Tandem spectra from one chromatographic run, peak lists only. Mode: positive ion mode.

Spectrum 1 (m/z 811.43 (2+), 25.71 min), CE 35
680.14 -- 100
737.10 -- 89
736.38 -- 89
1164.62 -- 30
788.13 -- 24
722.69 -- 22
681.14 -- 21
666.62 -- 19
1165.63 -- 17
793.66 -- 15
665.91 -- 13
1221.61 -- 12
738.14 -- 11
1065.55 -- 10

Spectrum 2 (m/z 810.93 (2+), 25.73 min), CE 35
736.39 -- 100
737.04 -- 91
680.56 -- 62
679.87 -- 52
1164.61 -- 40
722.64 -- 32
788.21 -- 30
666.11 -- 26
1165.62 -- 20
1065.50 -- 14
1221.66 -- 12
1066.54 -- 11
794.11 -- 10
1222.67 -- 9

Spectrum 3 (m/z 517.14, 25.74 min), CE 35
269.14 -- 100
270.26 -- 15
431.17 -- 11
499.16 -- 6
473.24 -- 3
432.30 -- 2

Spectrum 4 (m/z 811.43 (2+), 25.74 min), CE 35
680.08 -- 100
737.09 -- 96
736.37 -- 91
1164.62 -- 29
722.72 -- 27
666.04 -- 23
788.15 -- 22
1165.62 -- 17
1065.56 -- 17
738.00 -- 17
680.87 -- 16
728.08 -- 14
793.44 -- 14
1221.63 -- 14

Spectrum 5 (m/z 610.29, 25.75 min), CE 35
448.23 -- 100
397.30 -- 99
449.21 -- 24
398.31 -- 23
577.33 -- 23
195.06 -- 16
436.34 -- 13
365.31 -- 13
368.22 -- 11
396.59 -- 11
236.22 -- 8
366.28 -- 7
578.31 -- 6
592.40 -- 4

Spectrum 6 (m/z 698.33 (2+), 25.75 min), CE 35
815.90 -- 100
598.52 -- 100
519.87 -- 71
638.50 -- 58
396.41 -- 50
681.42 -- 33
587.30 -- 30
581.96 -- 25
475.42 -- 25
407.32 -- 24
781.27 -- 24
599.87 -- 24
504.45 -- 23
813.46 -- 22

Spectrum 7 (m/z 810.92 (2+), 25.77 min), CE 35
680.09 -- 100
737.06 -- 96
736.37 -- 95
788.23 -- 27
722.66 -- 26
1164.56 -- 24
1165.57 -- 22
666.64 -- 21
681.17 -- 17
665.87 -- 16
1065.50 -- 15
793.17 -- 15
1221.61 -- 15
1222.62 -- 13

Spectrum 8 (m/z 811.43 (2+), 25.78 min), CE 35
737.10 -- 100
736.36 -- 94
680.59 -- 57
679.87 -- 51
666.05 -- 32
1164.61 -- 32
788.16 -- 29
722.74 -- 22
1065.52 -- 20
1165.52 -- 19
738.12 -- 13
793.16 -- 13
1221.66 -- 12
1222.65 -- 10

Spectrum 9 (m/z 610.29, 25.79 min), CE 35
397.33 -- 100
448.22 -- 97
449.35 -- 24
577.34 -- 22
398.32 -- 21
195.17 -- 15
365.37 -- 13
436.24 -- 12
368.18 -- 10
236.22 -- 9
578.22 -- 8
396.33 -- 6
399.36 -- 5
366.29 -- 5

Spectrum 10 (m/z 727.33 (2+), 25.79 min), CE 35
991.11 -- 100
1123.22 -- 72
330.80 -- 33
667.00 -- 30
997.41 -- 28
614.99 -- 22
992.01 -- 18
701.82 -- 18
270.26 -- 17
763.57 -- 17
708.33 -- 16
576.56 -- 16
964.34 -- 16
649.26 -- 14

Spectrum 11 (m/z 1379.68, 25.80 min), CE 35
1233.01 -- 100
1306.02 -- 87
797.45 -- 56
743.38 -- 38
1354.70 -- 35
615.63 -- 28
1040.97 -- 27
631.91 -- 27
903.33 -- 25
907.66 -- 23
462.33 -- 22
393.61 -- 19
566.70 -- 18

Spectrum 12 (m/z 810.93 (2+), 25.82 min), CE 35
736.63 -- 100
680.11 -- 58
666.14 -- 19
737.59 -- 18
722.66 -- 16
1164.64 -- 16
788.19 -- 15
681.13 -- 10
1165.62 -- 9
1221.59 -- 8
1065.52 -- 7
793.30 -- 6
1222.69 -- 6
1166.56 -- 6

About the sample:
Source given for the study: Glycine max
MS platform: LTQ-FT (Thermo Fisher Scientific)
This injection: organism: Glycine max; tissue: green seed; cultivar: Tanbakuro
Data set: Comparison of seed metabolites among soybean varieties
